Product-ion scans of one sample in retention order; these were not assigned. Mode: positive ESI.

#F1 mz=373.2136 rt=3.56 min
-----
89.0583 : 13.85
95.0846 : 13.65
107.0841 : 12.87
109.0634 : 11.31
109.1000 : 73.34
119.0832 : 21.07
121.0999 : 9.49
123.0790 : 20.65
123.1158 : 10.83
133.0861 : 13.43
133.1002 : 19.31
135.1154 : 100.00
137.0941 : 30.69
149.0572 : 21.96
149.1306 : 15.31
151.1098 : 18.91
151.1468 : 38.16
153.1261 : 11.38
175.1456 : 51.42
193.1566 : 87.74
194.1577 : 11.26
211.1663 : 73.05
-----

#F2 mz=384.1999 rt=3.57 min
-----
89.0585 : 21.48
107.0474 : 19.92
133.0846 : 23.79
158.9944 : 5.16
177.1101 : 12.83
207.0523 : 10.89
218.0959 : 4.87
225.0385 : 4.87
231.0887 : 5.02
233.0687 : 6.31
249.0993 : 9.70
251.0780 : 10.22
258.1332 : 23.50
268.0936 : 5.16
277.0912 : 5.80
359.6813 : 5.33
365.1910 : 11.61
365.2358 : 6.74
381.1925 : 8.61
381.6929 : 26.05
382.1928 : 17.15
384.1995 : 100.00
-----

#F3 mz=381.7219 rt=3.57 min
-----
89.0586 : 97.91
107.0473 : 69.22
133.0843 : 100.00
144.0760 : 16.75
158.9951 : 18.87
177.0052 : 16.59
177.1090 : 37.84
180.0984 : 25.73
196.0819 : 20.85
205.0888 : 17.15
207.0524 : 21.82
233.0661 : 30.40
251.0768 : 45.38
258.1332 : 76.50
268.0934 : 21.26
277.0916 : 41.70
291.0874 : 21.36
321.1182 : 18.48
359.1796 : 41.04
365.1859 : 19.59
379.1701 : 34.96
379.2044 : 40.28
-----

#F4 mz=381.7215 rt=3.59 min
-----
89.0587 : 34.97
98.9733 : 17.29
107.0478 : 100.00
133.0837 : 40.53
158.9941 : 31.48
177.0064 : 32.17
177.1098 : 16.14
180.0982 : 21.75
207.0504 : 15.15
225.0416 : 18.37
251.0791 : 18.37
257.1029 : 13.70
258.1329 : 91.90
268.0949 : 29.10
283.0839 : 13.70
291.0868 : 20.07
301.0935 : 17.18
309.0971 : 17.83
363.2155 : 14.01
365.1909 : 16.84
379.2041 : 71.22
380.2050 : 24.43
-----

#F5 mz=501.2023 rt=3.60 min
-----
107.0478 : 10.68
158.9947 : 2.61
177.0070 : 3.00
181.0477 : 1.88
185.0448 : 2.51
223.0376 : 1.94
233.0815 : 1.92
257.1003 : 1.86
261.1055 : 2.51
267.1146 : 2.10
267.1544 : 3.50
268.0926 : 5.70
283.0820 : 2.24
283.1492 : 3.91
291.1148 : 5.97
301.0955 : 2.59
304.1488 : 2.24
307.1470 : 2.10
319.0985 : 3.65
498.2368 : 2.31
499.2085 : 4.27
501.2016 : 100.00
-----

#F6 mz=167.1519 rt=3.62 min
-----
81.0684 : 3.69
83.0593 : 3.38
84.9587 : 43.46
91.0523 : 6.45
95.0587 : 11.82
96.0658 : 57.47
97.0703 : 6.73
98.9719 : 3.81
102.9688 : 7.93
105.0353 : 7.23
106.0635 : 3.03
109.0746 : 29.54
110.0816 : 5.21
116.9876 : 3.77
167.1523 : 100.00
-----

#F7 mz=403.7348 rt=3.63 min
-----
89.0581 : 83.59
102.0663 : 13.24
133.0841 : 100.00
144.0758 : 21.04
163.0750 : 16.07
177.1097 : 70.30
189.0405 : 13.32
196.0834 : 16.16
207.0509 : 23.03
213.1070 : 71.35
214.1093 : 17.81
218.0958 : 21.09
221.1359 : 13.91
233.0682 : 29.65
240.1080 : 18.49
251.0779 : 41.56
262.1219 : 20.78
277.0941 : 39.02
301.0927 : 13.02
321.1168 : 17.56
381.1901 : 36.55
381.6886 : 13.40
-----

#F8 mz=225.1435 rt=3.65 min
-----
95.0477 : 5.16
105.0322 : 100.00
149.0576 : 66.75
197.0072 : 4.69
215.0188 : 10.74
225.1404 : 8.75
-----

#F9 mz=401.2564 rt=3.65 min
-----
89.0575 : 30.83
105.0318 : 100.00
106.0359 : 12.65
133.0852 : 28.32
149.0583 : 29.54
163.0252 : 16.36
163.0730 : 38.99
178.9997 : 23.94
192.0874 : 11.97
197.0095 : 43.82
213.1091 : 11.44
215.0197 : 39.28
230.0665 : 26.34
233.0761 : 24.08
251.0767 : 13.37
267.0523 : 37.40
285.0620 : 50.05
371.0731 : 20.80
389.0851 : 18.48
399.1891 : 14.82
399.2387 : 10.96
399.3029 : 24.48
-----

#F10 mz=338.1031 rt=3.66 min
-----
105.0319 : 100.00
106.0354 : 23.89
145.0150 : 10.37
149.0575 : 23.88
150.0614 : 6.16
160.9892 : 12.96
163.0257 : 23.45
178.9994 : 30.91
181.0360 : 17.99
197.0100 : 50.78
198.0130 : 10.91
207.0511 : 16.54
215.0198 : 75.68
216.0230 : 16.80
225.0611 : 10.61
230.0670 : 57.28
231.0693 : 18.64
249.0394 : 7.51
267.0505 : 33.57
268.0536 : 14.42
285.0607 : 49.29
286.0639 : 22.07
-----

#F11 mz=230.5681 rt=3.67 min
-----
77.0373 : 9.01
95.0474 : 11.15
105.0320 : 100.00
106.0354 : 10.02
149.0573 : 45.19
150.0605 : 5.88
160.9889 : 17.24
163.0258 : 6.16
178.9989 : 38.35
181.0354 : 4.01
197.0092 : 60.25
198.0129 : 5.11
215.0193 : 78.61
216.0231 : 7.10
-----

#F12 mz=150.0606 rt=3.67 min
-----
77.0372 : 23.82
95.0472 : 27.27
105.0329 : 100.00
106.0371 : 8.11
-----

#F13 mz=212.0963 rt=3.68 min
-----
77.0373 : 6.79
95.0474 : 9.60
105.0319 : 100.00
106.0354 : 10.87
149.0574 : 49.71
150.0608 : 6.91
-----

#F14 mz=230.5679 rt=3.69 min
-----
77.0371 : 9.30
95.0473 : 11.72
105.0319 : 100.00
106.0355 : 10.68
149.0573 : 49.34
150.0608 : 6.81
160.9884 : 16.69
163.0252 : 6.74
178.9988 : 36.57
197.0089 : 57.23
198.0117 : 4.85
215.0192 : 77.10
216.0230 : 6.81
-----

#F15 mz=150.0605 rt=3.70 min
-----
77.0372 : 22.35
95.0472 : 26.86
105.0327 : 100.00
106.0363 : 9.91
-----

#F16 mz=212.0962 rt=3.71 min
-----
77.0372 : 6.82
95.0472 : 9.41
105.0319 : 100.00
106.0355 : 11.10
149.0573 : 49.22
150.0604 : 7.25
-----

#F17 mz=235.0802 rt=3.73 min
-----
77.0384 : 4.97
95.0479 : 4.69
105.0328 : 29.52
105.0692 : 4.02
133.0830 : 6.12
145.0968 : 4.93
146.0819 : 4.16
149.0552 : 4.97
150.9815 : 6.93
178.9997 : 10.19
181.0371 : 5.31
197.0067 : 10.76
215.0187 : 18.27
233.0750 : 100.00
-----

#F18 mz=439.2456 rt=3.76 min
-----
89.0574 : 11.08
133.0844 : 13.76
177.1098 : 5.19
231.0967 : 13.22
233.0754 : 100.00
234.0822 : 4.74
247.0822 : 5.42
301.0920 : 15.50
437.2443 : 37.57
-----

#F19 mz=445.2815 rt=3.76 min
-----
89.0587 : 4.83
133.0847 : 5.30
233.0753 : 100.00
234.0785 : 12.40
283.0816 : 4.46
301.0913 : 19.19
-----

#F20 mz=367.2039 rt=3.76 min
-----
105.0331 : 2.22
149.0571 : 1.63
151.0352 : 1.72
158.1159 : 1.87
197.0105 : 1.71
247.0825 : 4.72
249.1417 : 2.80
251.1212 : 7.08
291.1544 : 2.81
301.0933 : 3.70
309.1644 : 1.93
319.0724 : 3.12
347.0682 : 1.79
347.1763 : 2.08
349.1935 : 26.61
349.2465 : 2.16
350.1967 : 4.87
351.2148 : 2.16
365.1326 : 12.49
365.1891 : 30.08
365.2278 : 6.04
367.2037 : 100.00
-----

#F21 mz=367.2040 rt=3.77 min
-----
105.0325 : 2.56
120.0780 : 1.68
149.0584 : 2.24
167.0682 : 2.14
199.0647 : 1.80
229.0725 : 1.74
247.0811 : 4.68
249.1460 : 2.36
251.1212 : 8.86
291.1529 : 2.24
301.0920 : 2.66
309.1613 : 2.56
319.0768 : 2.82
347.0692 : 1.57
349.1934 : 23.72
349.2432 : 2.34
350.1945 : 6.17
365.0842 : 2.46
365.1311 : 9.35
365.1886 : 28.52
365.2303 : 5.10
367.2043 : 100.00
-----

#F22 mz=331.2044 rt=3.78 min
-----
105.0321 : 12.88
149.0578 : 44.82
150.0613 : 5.65
215.0194 : 2.32
247.0828 : 3.87
301.0909 : 3.89
329.1889 : 9.17
331.2047 : 100.00
-----

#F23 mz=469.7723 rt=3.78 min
-----
80.0532 : 10.64
89.0583 : 76.90
102.0660 : 12.29
124.0789 : 12.84
133.0843 : 100.00
144.0755 : 29.93
166.0882 : 20.31
177.1108 : 50.60
221.1353 : 13.47
233.0744 : 25.40
251.0775 : 10.83
261.1063 : 39.99
262.1172 : 13.39
265.1391 : 10.97
267.1161 : 14.62
267.1488 : 10.64
277.0922 : 15.34
301.0919 : 24.74
344.1687 : 16.39
449.2471 : 12.75
467.2566 : 80.48
468.2576 : 24.63
-----

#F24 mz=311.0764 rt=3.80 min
-----
92.0478 : 20.19
108.0428 : 33.06
127.0480 : 4.79
149.0581 : 4.77
154.0588 : 9.53
155.0660 : 7.34
156.0093 : 42.48
156.0749 : 100.00
157.0770 : 5.30
173.0562 : 8.31
209.0681 : 4.27
218.0202 : 8.59
230.0763 : 4.53
245.0994 : 14.94
311.0767 : 20.10
-----

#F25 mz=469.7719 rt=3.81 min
-----
89.0580 : 67.94
124.0790 : 18.02
133.0836 : 81.57
144.0742 : 24.52
177.1105 : 45.62
180.1012 : 14.43
221.1347 : 12.39
233.0738 : 27.84
251.0763 : 21.16
257.0657 : 11.94
261.1078 : 33.72
262.1225 : 12.85
275.0756 : 25.55
277.0919 : 13.62
285.1028 : 11.76
344.1648 : 30.59
429.0794 : 16.89
447.0923 : 45.31
447.2270 : 16.17
449.2444 : 13.21
467.2563 : 100.00
468.2561 : 39.58
-----

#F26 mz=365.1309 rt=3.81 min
-----
95.0468 : 13.13
105.0314 : 10.79
123.0789 : 14.79
149.0581 : 21.53
163.0723 : 14.73
167.0666 : 10.79
178.9987 : 21.41
197.0094 : 35.00
209.0662 : 12.96
215.0186 : 58.33
229.0718 : 11.47
245.0681 : 13.19
251.1210 : 63.60
263.0807 : 13.47
276.1897 : 19.47
285.0616 : 13.19
291.1548 : 12.56
293.1366 : 16.89
347.1793 : 14.45
349.1948 : 100.00
363.1800 : 38.31
365.1327 : 83.60
-----

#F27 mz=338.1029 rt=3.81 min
-----
105.0311 : 23.93
160.9890 : 15.41
163.0730 : 17.84
166.0832 : 15.50
178.9989 : 35.37
180.0956 : 14.19
197.0101 : 44.93
209.0681 : 20.77
215.0209 : 87.30
257.0664 : 13.87
258.9596 : 14.27
267.0531 : 18.98
275.0707 : 13.47
285.0609 : 20.77
293.1544 : 26.28
318.1991 : 18.74
319.2008 : 20.85
320.1964 : 13.63
321.2143 : 49.47
335.1773 : 36.18
336.1811 : 100.00
338.1016 : 32.29
-----

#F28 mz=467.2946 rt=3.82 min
-----
89.0584 : 49.32
133.0845 : 89.39
156.0741 : 31.55
177.1070 : 18.35
180.0981 : 26.29
215.0210 : 25.27
233.0748 : 41.78
257.0680 : 29.43
263.0776 : 23.42
265.1357 : 25.09
267.1535 : 21.95
275.0766 : 40.76
285.0605 : 24.25
321.1521 : 31.91
339.1649 : 27.39
344.1677 : 44.08
345.1758 : 20.84
385.0485 : 39.84
447.0898 : 65.58
449.2508 : 23.24
464.2357 : 20.93
465.2422 : 100.00
-----

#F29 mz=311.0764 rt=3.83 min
-----
92.0481 : 25.15
108.0427 : 39.79
127.0486 : 4.32
141.0512 : 4.38
154.0592 : 12.13
155.0668 : 8.96
156.0095 : 41.16
156.0750 : 100.00
157.0778 : 5.96
173.0555 : 9.47
218.0205 : 7.67
230.0779 : 4.69
245.1005 : 13.20
311.0771 : 17.37
-----

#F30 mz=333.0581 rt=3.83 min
-----
105.0319 : 31.52
137.0575 : 4.32
149.0577 : 100.00
150.0613 : 13.73
173.0476 : 5.23
178.9976 : 4.54
191.0582 : 7.71
197.0082 : 5.35
209.0665 : 21.26
215.0187 : 8.22
233.0727 : 4.37
235.0910 : 4.47
251.0870 : 7.62
257.1238 : 7.08
267.1542 : 5.69
331.1490 : 7.26
331.2050 : 9.31
333.0596 : 26.37
-----

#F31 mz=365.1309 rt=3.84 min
-----
160.9905 : 12.74
179.0006 : 28.49
180.1003 : 20.70
197.0094 : 53.73
209.0700 : 15.00
215.0191 : 56.44
233.0790 : 12.96
233.1106 : 13.83
251.1211 : 62.09
267.0519 : 16.45
285.0621 : 15.52
293.1338 : 13.72
309.1624 : 12.62
321.0123 : 19.30
347.1811 : 12.74
347.2289 : 12.62
349.1942 : 94.98
349.2437 : 13.55
350.1975 : 12.56
363.1738 : 35.64
363.2133 : 27.37
365.1316 : 100.00
-----

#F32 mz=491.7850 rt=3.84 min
-----
87.0406 : 7.75
89.0585 : 71.50
102.0661 : 9.12
124.0785 : 9.96
133.0842 : 100.00
144.0754 : 35.05
155.0990 : 8.03
166.0882 : 19.83
177.1100 : 60.41
221.1364 : 19.48
233.0758 : 11.23
240.1082 : 10.66
251.0768 : 10.50
265.1385 : 9.40
267.1522 : 13.19
277.0923 : 12.58
293.1470 : 10.72
303.1382 : 13.00
447.0935 : 10.47
469.2447 : 12.24
489.2585 : 24.53
490.2300 : 14.74
-----

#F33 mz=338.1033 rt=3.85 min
-----
105.0307 : 12.28
137.0584 : 13.48
160.9884 : 10.61
178.9985 : 23.65
183.0835 : 11.16
197.0091 : 46.47
209.0682 : 16.67
215.0195 : 77.04
216.0252 : 10.46
235.0862 : 11.92
237.1554 : 12.74
258.9627 : 11.21
267.0555 : 12.89
285.0607 : 23.19
293.1503 : 21.27
293.2192 : 10.86
319.1821 : 10.46
321.2126 : 100.00
322.2206 : 17.02
335.1800 : 28.90
336.1805 : 92.74
338.1030 : 21.82
-----

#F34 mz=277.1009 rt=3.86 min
-----
84.9579 : 8.04
105.0683 : 6.95
119.0722 : 10.85
120.0788 : 16.14
130.0625 : 7.20
158.9245 : 11.10
162.0882 : 9.07
173.0473 : 8.04
176.9361 : 8.26
191.0564 : 21.94
207.0310 : 20.39
209.0676 : 38.26
211.0731 : 8.38
214.1557 : 15.21
215.0214 : 12.65
216.9399 : 7.67
225.0379 : 27.98
232.1673 : 43.51
233.1716 : 8.91
234.9487 : 44.07
252.9584 : 7.10
277.1007 : 100.00
-----

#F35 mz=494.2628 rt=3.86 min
-----
89.0586 : 11.60
124.0797 : 3.87
133.0841 : 16.48
144.0766 : 4.87
161.0552 : 3.91
177.1108 : 8.41
180.0985 : 4.85
188.1010 : 3.08
215.0200 : 5.40
221.1357 : 3.29
233.0759 : 7.07
267.1534 : 7.39
281.1696 : 3.38
283.1455 : 4.03
285.0605 : 3.64
311.0805 : 4.38
474.3538 : 3.71
491.2571 : 19.73
491.7591 : 10.47
492.2554 : 9.42
492.2999 : 6.09
494.2625 : 100.00
-----

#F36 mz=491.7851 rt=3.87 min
-----
89.0583 : 80.47
133.0846 : 88.44
144.0777 : 16.50
161.0518 : 16.04
166.0878 : 23.45
177.1098 : 43.53
180.0992 : 26.07
233.0726 : 29.37
249.1452 : 24.48
265.1389 : 22.79
267.1513 : 35.83
279.1189 : 23.45
279.1548 : 23.35
281.1683 : 18.57
283.1454 : 25.23
285.0606 : 27.00
293.1474 : 28.04
303.1386 : 58.53
383.1670 : 16.50
474.3512 : 42.77
489.2583 : 100.00
490.2558 : 63.31
-----

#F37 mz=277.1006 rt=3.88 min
-----
98.9752 : 7.81
105.0316 : 8.62
105.0685 : 7.58
109.0741 : 6.30
119.0720 : 5.19
120.0786 : 8.96
123.0796 : 5.69
144.0806 : 6.16
160.1108 : 4.90
175.0268 : 6.24
177.1136 : 7.50
179.1522 : 6.93
189.0195 : 5.72
191.0555 : 11.52
207.0295 : 13.00
209.0668 : 12.16
215.0208 : 5.78
225.0404 : 19.14
232.1664 : 17.92
234.9476 : 37.38
252.9558 : 9.11
277.1005 : 100.00
-----

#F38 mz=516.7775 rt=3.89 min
-----
89.0582 : 15.38
109.0991 : 7.75
127.0376 : 4.70
133.0842 : 20.48
135.1136 : 11.96
144.0748 : 10.85
166.0865 : 5.33
175.1452 : 7.70
177.1096 : 14.47
188.1016 : 3.89
193.1560 : 12.06
211.1663 : 20.48
221.1335 : 4.69
233.0734 : 4.97
277.0998 : 6.91
305.1312 : 4.16
318.1641 : 6.09
513.2649 : 5.25
513.7689 : 15.15
514.2693 : 8.98
515.2725 : 4.63
516.7765 : 100.00
-----

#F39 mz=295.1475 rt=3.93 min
-----
105.0326 : 7.54
106.0636 : 6.62
107.0474 : 7.97
107.0840 : 6.52
122.0599 : 7.13
149.0925 : 7.78
160.9900 : 8.19
178.9986 : 17.88
179.1273 : 5.65
197.0090 : 29.15
215.0195 : 53.71
225.0415 : 7.15
248.2003 : 8.26
276.1918 : 67.87
277.0926 : 5.58
277.1379 : 5.68
277.1936 : 19.14
277.2225 : 11.93
293.1364 : 6.35
293.1606 : 5.99
293.2219 : 7.76
295.1482 : 100.00
-----

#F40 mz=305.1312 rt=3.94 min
-----
95.0848 : 5.87
105.0326 : 9.96
105.0691 : 5.87
134.0945 : 5.67
168.0629 : 8.67
178.9994 : 8.28
180.0993 : 14.77
185.0490 : 6.51
186.0510 : 7.54
197.0109 : 19.86
201.0510 : 5.67
203.0543 : 6.09
215.0198 : 26.59
217.0926 : 7.67
241.0731 : 11.12
259.0839 : 15.99
261.1433 : 6.93
277.0931 : 15.12
287.1681 : 13.44
290.2075 : 11.25
303.2039 : 13.54
305.1310 : 100.00
-----

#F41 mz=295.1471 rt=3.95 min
-----
95.0820 : 6.68
105.0322 : 10.22
105.0683 : 7.67
123.0789 : 6.36
136.0732 : 8.01
149.0946 : 7.81
153.1365 : 6.33
160.9885 : 8.36
178.1194 : 7.90
178.9997 : 19.42
179.1285 : 11.15
197.0095 : 30.18
215.0206 : 40.33
248.1986 : 16.81
259.0817 : 19.04
276.1912 : 68.80
277.0930 : 7.70
277.1971 : 18.43
277.2247 : 18.01
293.1677 : 9.50
293.2164 : 9.17
295.1473 : 100.00
-----

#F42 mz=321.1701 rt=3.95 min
-----
105.0326 : 38.31
107.0824 : 18.74
109.0736 : 41.87
121.0650 : 14.55
122.0944 : 14.91
125.0944 : 14.28
136.0738 : 22.05
150.0892 : 20.71
165.1357 : 16.51
168.1014 : 14.46
183.0304 : 13.92
203.0557 : 26.51
215.0184 : 35.44
241.0733 : 35.44
259.0817 : 97.32
260.0856 : 16.87
277.0912 : 100.00
303.2021 : 15.44
305.1690 : 15.72
306.2031 : 42.14
319.1460 : 80.80
319.1889 : 25.98
-----

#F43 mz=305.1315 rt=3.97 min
-----
132.0783 : 10.77
149.0923 : 11.09
178.0841 : 28.27
178.9997 : 12.56
180.0990 : 14.55
184.1317 : 25.95
186.0541 : 12.45
187.0593 : 11.14
197.0096 : 18.40
203.0555 : 14.45
215.0184 : 23.39
241.0709 : 15.50
243.0876 : 12.98
259.0821 : 34.33
261.0952 : 18.40
277.0920 : 18.92
287.1712 : 14.03
288.1881 : 12.45
290.2073 : 13.50
303.1141 : 13.04
303.2032 : 14.14
305.1328 : 100.00
-----

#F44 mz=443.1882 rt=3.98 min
-----
105.0323 : 4.47
180.1006 : 5.44
203.0571 : 4.94
207.1456 : 5.86
233.0753 : 100.00
234.0776 : 15.92
241.0720 : 19.76
243.0909 : 4.21
247.0875 : 5.48
259.0814 : 62.26
260.0849 : 9.68
261.0953 : 10.69
277.0928 : 87.21
278.0954 : 8.14
295.1043 : 6.08
425.2949 : 7.11
428.3108 : 4.47
440.2227 : 4.29
440.2665 : 7.76
441.2369 : 18.47
441.2883 : 21.88
-----

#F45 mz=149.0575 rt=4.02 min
-----
77.0369 : 24.95
95.0475 : 37.30
105.0047 : 4.51
105.0334 : 100.00
106.0374 : 7.35
149.0574 : 17.68
-----

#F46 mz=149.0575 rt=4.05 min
-----
77.0377 : 27.44
95.0477 : 24.69
105.0335 : 100.00
106.0358 : 7.36
149.0566 : 10.50
-----

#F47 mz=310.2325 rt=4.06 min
-----
95.0844 : 6.28
105.0682 : 4.58
107.0470 : 4.91
138.1251 : 28.59
154.1216 : 4.13
263.2108 : 4.52
264.1907 : 4.05
264.2278 : 8.45
290.2092 : 5.66
291.2014 : 5.02
292.2227 : 100.00
293.2245 : 23.55
310.2331 : 70.80
-----

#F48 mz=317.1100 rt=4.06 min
-----
98.9739 : 13.78
105.0319 : 41.38
106.0353 : 4.43
107.0474 : 33.86
116.9839 : 7.15
134.9943 : 4.74
149.0573 : 100.00
150.0604 : 9.59
158.9942 : 11.68
177.0047 : 8.35
182.9931 : 7.42
201.0044 : 6.96
219.0135 : 7.84
249.0253 : 4.69
267.0862 : 5.16
315.1718 : 14.03
-----

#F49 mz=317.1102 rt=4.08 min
-----
98.9743 : 5.46
105.0318 : 40.06
107.0470 : 7.90
149.0571 : 100.00
150.0606 : 10.39
201.0033 : 5.25
315.1718 : 15.78
-----

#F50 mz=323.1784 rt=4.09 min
-----
121.0983 : 1.77
135.0803 : 2.47
165.1348 : 1.77
167.0698 : 1.66
208.1311 : 2.94
215.0186 : 2.71
237.1553 : 1.72
254.1723 : 2.47
283.0802 : 2.87
288.1917 : 1.99
289.2212 : 3.36
301.0938 : 2.50
303.2046 : 1.95
305.1692 : 6.29
305.2188 : 3.51
306.1971 : 2.66
307.1854 : 3.06
307.2331 : 7.94
321.1265 : 2.28
321.1626 : 13.98
321.2128 : 2.53
323.1781 : 100.00
-----

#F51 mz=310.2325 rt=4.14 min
-----
80.0488 : 6.77
107.0834 : 5.19
108.0788 : 4.70
165.1103 : 4.37
192.1354 : 9.23
194.1495 : 5.55
215.0217 : 4.56
262.2095 : 5.30
264.1896 : 5.40
264.2292 : 9.38
283.0835 : 4.19
290.2064 : 28.66
291.2071 : 6.32
292.2227 : 100.00
293.1695 : 5.42
293.2243 : 13.29
308.2194 : 31.93
310.2334 : 52.98
-----

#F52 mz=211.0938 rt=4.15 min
-----
77.0382 : 7.65
95.0476 : 11.29
105.0319 : 100.00
106.0355 : 6.45
149.0574 : 57.32
209.1991 : 4.50
-----

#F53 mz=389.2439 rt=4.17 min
-----
155.1052 : 0.70
168.0971 : 0.61
177.1352 : 0.87
180.1010 : 0.71
189.1045 : 2.89
203.0889 : 0.64
217.0777 : 5.00
223.1429 : 0.82
227.1211 : 0.80
229.0721 : 0.85
233.0619 : 0.79
233.0925 : 2.99
235.0902 : 1.45
236.0581 : 0.67
247.0811 : 3.11
254.0670 : 0.70
359.1927 : 0.66
369.1749 : 0.80
373.1928 : 1.62
387.2235 : 3.21
387.2624 : 1.28
389.2441 : 100.00
-----

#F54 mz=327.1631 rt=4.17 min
-----
95.0474 : 9.79
95.0837 : 9.79
105.0679 : 28.66
107.0844 : 11.89
121.0986 : 10.01
123.0792 : 15.54
133.0989 : 13.11
137.0940 : 10.40
147.0632 : 12.00
202.0811 : 65.23
203.0867 : 17.64
215.0180 : 10.51
221.1048 : 12.39
229.0730 : 15.93
238.0763 : 10.68
245.0679 : 10.12
247.0809 : 51.56
265.0900 : 17.92
311.2105 : 12.12
325.1926 : 37.62
325.2449 : 16.10
327.1638 : 100.00
-----

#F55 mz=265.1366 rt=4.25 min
-----
91.0503 : 30.22
93.0684 : 27.88
105.0374 : 27.51
105.0679 : 26.95
109.0993 : 27.88
119.0837 : 21.13
121.0978 : 33.33
123.0888 : 29.32
145.0963 : 25.51
165.0879 : 28.59
175.1137 : 26.22
178.9988 : 27.32
179.1494 : 22.22
197.0115 : 33.69
207.1826 : 57.03
215.0198 : 58.11
221.2014 : 36.43
229.0673 : 21.86
247.0780 : 27.32
249.1400 : 100.00
249.2274 : 26.78
265.1362 : 80.52
-----

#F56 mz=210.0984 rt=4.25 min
-----
77.0370 : 10.19
95.0475 : 9.97
105.0320 : 100.00
106.0353 : 7.75
149.0564 : 37.67
156.9719 : 5.68
174.9829 : 15.54
-----

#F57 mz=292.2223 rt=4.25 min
-----
93.0695 : 13.12
105.0342 : 9.79
120.0794 : 18.30
121.0641 : 11.12
123.0771 : 12.24
134.0947 : 10.51
146.0941 : 13.12
147.0793 : 10.01
177.1482 : 9.90
178.9985 : 13.96
191.0549 : 11.96
197.0097 : 23.80
209.0654 : 12.18
215.0195 : 38.48
247.0824 : 10.18
271.0820 : 23.30
274.2118 : 39.65
275.2141 : 14.07
277.2242 : 30.32
289.0901 : 14.62
290.2065 : 100.00
292.2209 : 69.73
-----

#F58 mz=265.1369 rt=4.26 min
-----
91.0533 : 15.27
105.0336 : 28.86
105.0681 : 15.42
116.9936 : 17.86
120.0796 : 16.49
125.0932 : 17.71
133.0995 : 30.69
144.9889 : 19.85
147.0759 : 15.27
152.0540 : 15.11
163.0019 : 24.89
175.0015 : 18.02
197.0105 : 27.17
207.1796 : 59.86
215.0179 : 25.66
221.1546 : 16.19
247.0841 : 25.49
247.2107 : 29.47
249.1424 : 100.00
249.1958 : 21.98
249.2256 : 22.60
265.1369 : 76.66
-----

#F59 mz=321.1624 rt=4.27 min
-----
91.0516 : 7.00
105.0320 : 6.95
105.0682 : 5.82
107.0836 : 7.26
121.1001 : 8.95
123.0792 : 6.33
131.0832 : 5.92
138.0539 : 14.67
194.1172 : 9.06
197.0087 : 8.49
203.0663 : 11.11
215.0207 : 13.28
217.0851 : 9.37
249.1500 : 6.28
261.1172 : 6.69
278.2052 : 9.99
305.1686 : 11.47
305.2178 : 12.56
306.2005 : 47.75
319.1452 : 21.00
319.1902 : 29.91
321.1616 : 100.00
-----

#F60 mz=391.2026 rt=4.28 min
-----
105.0323 : 3.38
105.0695 : 4.26
123.0788 : 5.10
125.0942 : 4.51
149.0597 : 4.93
149.0947 : 3.52
235.0924 : 4.51
251.1238 : 16.72
252.1266 : 4.54
259.0843 : 3.55
277.1021 : 3.35
371.2196 : 3.89
373.1937 : 13.84
373.2396 : 6.03
374.1918 : 5.81
375.2012 : 7.36
375.2566 : 4.54
388.2359 : 3.86
388.2720 : 4.48
389.1864 : 28.64
389.2413 : 31.13
391.2019 : 100.00
-----

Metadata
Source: Homo sapiens
Acquired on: impact
Material: Urine
Method: C18 RP-UHPLC, positive mode, Bruker Maxis Impact
Title: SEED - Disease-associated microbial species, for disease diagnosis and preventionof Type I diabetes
